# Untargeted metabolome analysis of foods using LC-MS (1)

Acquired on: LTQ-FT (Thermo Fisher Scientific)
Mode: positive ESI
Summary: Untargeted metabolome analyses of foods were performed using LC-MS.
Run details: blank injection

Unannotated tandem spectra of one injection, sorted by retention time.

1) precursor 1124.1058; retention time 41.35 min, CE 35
M/Z,Intensity
778.193,0.573
792.079,0.349
879.958,1.000
891.856,0.683
992.288,0.169

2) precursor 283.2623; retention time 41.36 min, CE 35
M/Z,Intensity
95.029,0.028
96.880,0.030
109.082,0.064
151.078,0.045
163.055,0.021
164.934,0.050
177.105,0.053
195.084,0.063
199.245,0.048
212.907,0.042
222.947,0.026
239.211,0.027
241.218,0.053
241.998,0.062
247.190,0.323
255.040,0.050
265.249,1.000
266.198,0.021

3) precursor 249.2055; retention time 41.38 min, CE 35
M/Z,Intensity
101.029,0.131
114.906,0.375
116.978,0.050
135.090,0.030
158.978,0.023
172.994,1.000
174.908,0.075
193.170,0.097
203.058,0.057
212.904,0.021
231.155,0.062

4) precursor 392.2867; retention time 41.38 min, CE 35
M/Z,Intensity
144.918,0.087
148.972,1.000
150.123,0.444
166.797,0.325
258.300,0.055
261.118,0.198
279.092,0.200
279.891,0.871
349.263,0.223
374.172,0.236
374.778,0.133

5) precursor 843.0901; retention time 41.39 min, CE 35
M/Z,Intensity
801.849,0.489
804.861,1.000

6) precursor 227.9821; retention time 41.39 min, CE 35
M/Z,Intensity
88.056,0.038
118.880,0.022
168.998,0.051
182.098,0.031
186.948,1.000
209.046,0.026
210.036,0.105
211.154,0.045

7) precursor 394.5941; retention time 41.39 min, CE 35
M/Z,Intensity
166.112,1.000
281.929,0.204
292.952,0.290
350.310,0.268
376.257,0.186

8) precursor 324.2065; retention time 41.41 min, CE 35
M/Z,Intensity
212.097,0.038
268.169,1.000

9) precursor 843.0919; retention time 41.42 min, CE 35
M/Z,Intensity
235.041,0.825
724.532,0.905
794.600,1.000
805.196,0.261

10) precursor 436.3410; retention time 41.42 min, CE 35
M/Z,Intensity
251.135,0.027
259.805,0.039
260.715,0.047
368.918,0.041
391.024,1.000
396.017,0.045
418.115,0.056
419.258,0.032

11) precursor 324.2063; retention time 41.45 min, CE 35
M/Z,Intensity
212.089,0.027
268.156,1.000

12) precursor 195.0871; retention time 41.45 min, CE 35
M/Z,Intensity
107.140,0.029
122.117,0.038
135.053,0.049
137.925,1.000
152.891,0.045
153.948,0.099
179.955,0.036

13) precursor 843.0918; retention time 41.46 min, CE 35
M/Z,Intensity
422.324,0.398
728.347,1.000
744.770,0.711
775.992,0.758
788.338,0.831
800.928,0.659

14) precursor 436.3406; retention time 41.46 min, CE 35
M/Z,Intensity
243.046,0.308
389.911,0.256
390.967,1.000
391.895,0.040
393.074,0.124
418.844,0.069

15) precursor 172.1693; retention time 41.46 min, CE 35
M/Z,Intensity
89.946,0.062
111.958,0.065
112.937,0.048
115.979,0.099
130.861,1.000
153.903,0.164
154.977,0.128

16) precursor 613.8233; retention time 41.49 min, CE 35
M/Z,Intensity
358.264,0.110
479.051,0.341
515.565,1.000
521.925,0.194
567.112,0.238
576.212,0.501
597.050,0.648
599.556,0.346

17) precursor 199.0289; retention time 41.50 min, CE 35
M/Z,Intensity
70.963,0.022
103.127,0.034
129.089,0.076
136.111,0.020
138.835,0.034
142.003,0.031
157.905,1.000
163.119,0.051
179.956,0.053
181.181,0.181
187.208,0.120

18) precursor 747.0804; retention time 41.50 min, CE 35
M/Z,Intensity
637.046,1.000

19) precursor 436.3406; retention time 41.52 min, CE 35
M/Z,Intensity
165.139,0.140
208.921,0.040
229.150,0.070
324.937,0.068
338.892,0.025
391.135,1.000
395.727,0.095
413.785,0.123
418.014,0.321

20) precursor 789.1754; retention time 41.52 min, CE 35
M/Z,Intensity
370.881,0.275
713.982,0.226
753.444,1.000
756.886,0.968
771.267,0.613

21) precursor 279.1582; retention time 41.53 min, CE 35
M/Z,Intensity
148.962,0.063
166.973,0.055
204.849,1.000
235.189,0.038
237.992,0.024
261.090,0.169

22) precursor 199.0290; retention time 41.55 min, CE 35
M/Z,Intensity
68.937,0.072
83.082,0.036
93.023,0.065
97.024,0.108
100.097,0.032
109.068,0.030
113.927,0.046
120.933,0.059
139.056,0.050
157.968,1.000
180.926,0.116

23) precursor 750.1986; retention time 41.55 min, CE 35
M/Z,Intensity
556.029,0.368
591.009,0.355
712.074,0.333
729.659,0.381
731.062,0.598
732.918,0.155
741.414,1.000

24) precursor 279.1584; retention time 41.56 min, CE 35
M/Z,Intensity
149.010,0.112
166.860,0.113
201.001,0.029
204.905,1.000
223.082,0.025
237.113,0.025
237.790,0.035
261.200,0.206

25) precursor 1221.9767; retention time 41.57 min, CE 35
M/Z,Intensity
367.033,0.075
634.202,0.044
668.120,0.068
762.235,0.105
766.517,0.334
774.801,0.043
778.222,0.399
778.930,0.048
877.962,0.373
879.237,0.042
890.308,0.146
891.019,0.059
958.344,0.046
977.938,0.162
979.155,0.380
990.227,0.905
991.073,0.073
1089.470,0.245
1090.113,1.000
1091.114,0.796
1108.185,0.062
1198.428,0.238

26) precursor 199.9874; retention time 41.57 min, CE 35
M/Z,Intensity
158.871,1.000

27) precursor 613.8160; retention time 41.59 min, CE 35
M/Z,Intensity
567.044,0.116
580.814,0.609
595.607,0.425
596.315,1.000

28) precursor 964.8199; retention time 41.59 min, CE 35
M/Z,Intensity
532.362,1.000
820.540,0.894

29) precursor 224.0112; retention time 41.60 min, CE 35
M/Z,Intensity
130.127,0.031
182.917,1.000
193.224,0.029
207.066,0.469

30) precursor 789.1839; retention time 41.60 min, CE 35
M/Z,Intensity
506.751,1.000
668.830,0.272
745.718,0.227
772.203,0.405

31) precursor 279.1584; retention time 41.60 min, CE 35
M/Z,Intensity
135.126,0.041
148.971,0.175
162.811,0.023
179.186,0.074
204.195,0.149
204.860,1.000
221.282,0.036
233.189,0.034
236.168,0.048

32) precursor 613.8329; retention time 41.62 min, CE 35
M/Z,Intensity
475.220,1.000
525.099,0.479
570.098,0.344
595.909,0.306

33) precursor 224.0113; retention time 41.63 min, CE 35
M/Z,Intensity
182.977,1.000
200.808,0.034
207.164,0.207

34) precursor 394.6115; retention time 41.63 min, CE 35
M/Z,Intensity
183.177,0.107
264.849,0.495
289.071,0.158
300.095,0.107
335.758,0.128
337.019,0.328
338.815,0.117
349.405,0.555
353.178,0.264
357.895,0.532
359.092,0.399
376.302,0.211
377.154,1.000

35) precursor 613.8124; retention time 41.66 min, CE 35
M/Z,Intensity
469.796,0.224
595.466,1.000
599.176,0.632

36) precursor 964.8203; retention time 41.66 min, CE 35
M/Z,Intensity
587.201,0.196
891.181,1.000

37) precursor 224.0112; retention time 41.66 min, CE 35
M/Z,Intensity
165.105,0.139
178.130,0.053
183.024,1.000
206.076,0.046
207.142,0.443

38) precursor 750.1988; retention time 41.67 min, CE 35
M/Z,Intensity
332.209,0.131
352.966,0.131
691.271,0.269
714.329,0.305
718.846,1.000
731.836,0.534
737.093,0.767
739.569,0.695

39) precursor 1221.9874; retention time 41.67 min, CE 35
M/Z,Intensity
533.900,0.038
624.100,0.061
755.142,0.031
765.799,0.056
858.712,0.078
878.087,0.483
890.149,0.159
957.987,0.035
978.185,0.257
979.301,0.021
990.137,0.621
991.295,0.072
1090.126,1.000
1091.084,0.152

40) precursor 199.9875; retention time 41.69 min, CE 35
M/Z,Intensity
129.093,0.023
158.905,1.000
182.025,0.024

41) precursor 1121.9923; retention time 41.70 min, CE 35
M/Z,Intensity
542.023,0.040
665.831,0.037
765.824,0.054
777.981,0.079
779.056,0.045
779.956,0.044
790.071,0.026
858.495,0.037
869.983,0.025
878.158,0.197
890.137,0.216
890.929,0.044
990.081,1.000
991.310,0.038
1103.959,0.060

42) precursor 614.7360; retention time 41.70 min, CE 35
M/Z,Intensity
286.138,1.000
578.704,0.584

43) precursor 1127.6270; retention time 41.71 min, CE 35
M/Z,Intensity
361.168,0.133
749.819,0.109
833.205,0.328
907.737,1.000
1091.315,0.151
1118.817,0.641

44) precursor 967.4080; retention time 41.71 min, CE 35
M/Z,Intensity
919.613,1.000

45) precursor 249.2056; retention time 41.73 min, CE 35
M/Z,Intensity
100.902,0.054
114.924,0.235
116.958,0.132
172.888,1.000
174.906,0.067
192.965,0.046
203.055,0.031
230.930,0.123

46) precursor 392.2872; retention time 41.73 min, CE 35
M/Z,Intensity
145.032,0.079
149.019,0.715
149.854,0.029
183.169,0.054
240.924,0.064
278.751,0.079
280.032,1.000
295.348,0.097
310.971,0.087
332.302,0.094
346.939,0.064
356.913,0.107
363.874,0.064
374.296,0.043

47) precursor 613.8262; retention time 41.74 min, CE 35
M/Z,Intensity
310.241,0.593
403.415,0.581
551.273,0.209
581.185,1.000
595.235,0.431
596.254,0.565
604.731,0.282

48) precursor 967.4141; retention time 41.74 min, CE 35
M/Z,Intensity
362.960,0.124
482.108,1.000
928.791,0.244
930.850,0.200

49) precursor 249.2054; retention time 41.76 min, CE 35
M/Z,Intensity
91.030,0.101
113.869,0.106
114.870,0.467
132.876,0.048
189.147,0.053
193.231,0.166
212.835,0.078
227.205,0.072
230.953,1.000

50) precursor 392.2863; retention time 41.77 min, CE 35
M/Z,Intensity
148.938,1.000
149.909,0.772
155.002,0.075
168.062,0.342
261.055,0.643
261.934,0.121
278.972,0.865
279.916,0.646
300.287,0.034
303.917,0.063
336.081,0.031
339.189,0.029
346.077,0.133
351.413,0.074
354.315,0.137
374.148,0.232
377.986,0.032
383.155,0.211

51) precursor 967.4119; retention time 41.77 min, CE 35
M/Z,Intensity
279.134,0.575
921.260,1.000

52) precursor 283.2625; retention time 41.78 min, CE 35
M/Z,Intensity
88.958,0.102
97.130,0.042
121.042,0.040
123.012,0.192
133.040,0.087
135.179,0.094
140.994,0.043
142.976,0.124
154.876,0.057
169.192,0.114
171.071,0.071
180.995,0.070
195.243,0.076
198.818,0.057
226.973,0.026
237.243,0.232
238.771,0.057
241.972,0.032
247.202,0.170
265.138,1.000

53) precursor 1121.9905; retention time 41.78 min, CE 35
M/Z,Intensity
453.225,0.022
454.927,0.029
567.105,0.024
663.185,0.029
666.300,0.024
668.133,0.030
694.616,0.034
766.001,0.061
767.098,0.105
770.190,0.044
777.924,0.298
791.145,0.027
857.974,0.100
878.184,0.356
879.121,0.098
880.285,0.032
889.976,0.407
970.278,0.028
990.113,1.000
991.161,0.234
1085.552,0.050

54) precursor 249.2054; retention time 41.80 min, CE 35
M/Z,Intensity
117.153,0.063
135.047,0.022
159.096,0.027
172.979,1.000
174.832,0.120
231.041,0.102

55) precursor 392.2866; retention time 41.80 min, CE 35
M/Z,Intensity
149.023,1.000
149.981,0.367
167.028,0.185
168.030,0.198
275.323,0.072
278.817,0.441
279.826,0.457
302.694,0.021
311.216,0.120
343.319,0.160
350.721,0.206
374.084,0.239
375.184,0.042

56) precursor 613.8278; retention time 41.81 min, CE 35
M/Z,Intensity
513.855,0.298
553.128,0.408
568.005,0.767
571.891,1.000
574.952,0.194
596.034,0.160

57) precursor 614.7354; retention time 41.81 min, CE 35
M/Z,Intensity
551.863,1.000
578.429,0.451
587.553,0.646
596.020,0.450

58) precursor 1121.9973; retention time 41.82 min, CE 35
M/Z,Intensity
351.867,0.249
555.019,0.053
778.147,0.245
779.057,0.162
878.376,0.417
890.070,0.181
990.083,1.000
991.064,0.180
1007.554,0.117

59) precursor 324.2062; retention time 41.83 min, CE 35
M/Z,Intensity
268.154,1.000

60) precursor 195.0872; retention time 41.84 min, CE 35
M/Z,Intensity
88.961,0.023
132.980,0.027
137.964,1.000
153.974,0.060
177.154,0.054

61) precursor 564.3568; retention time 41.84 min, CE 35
M/Z,Intensity
529.069,0.038
545.685,0.112
547.128,1.000
547.765,0.025
554.952,0.299

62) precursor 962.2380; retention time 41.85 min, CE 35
M/Z,Intensity
577.891,1.000
915.735,0.652
918.866,0.248
925.896,0.768
939.603,0.815

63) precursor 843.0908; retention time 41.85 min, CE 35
M/Z,Intensity
472.934,0.495
498.133,0.970
585.235,0.407
824.781,1.000
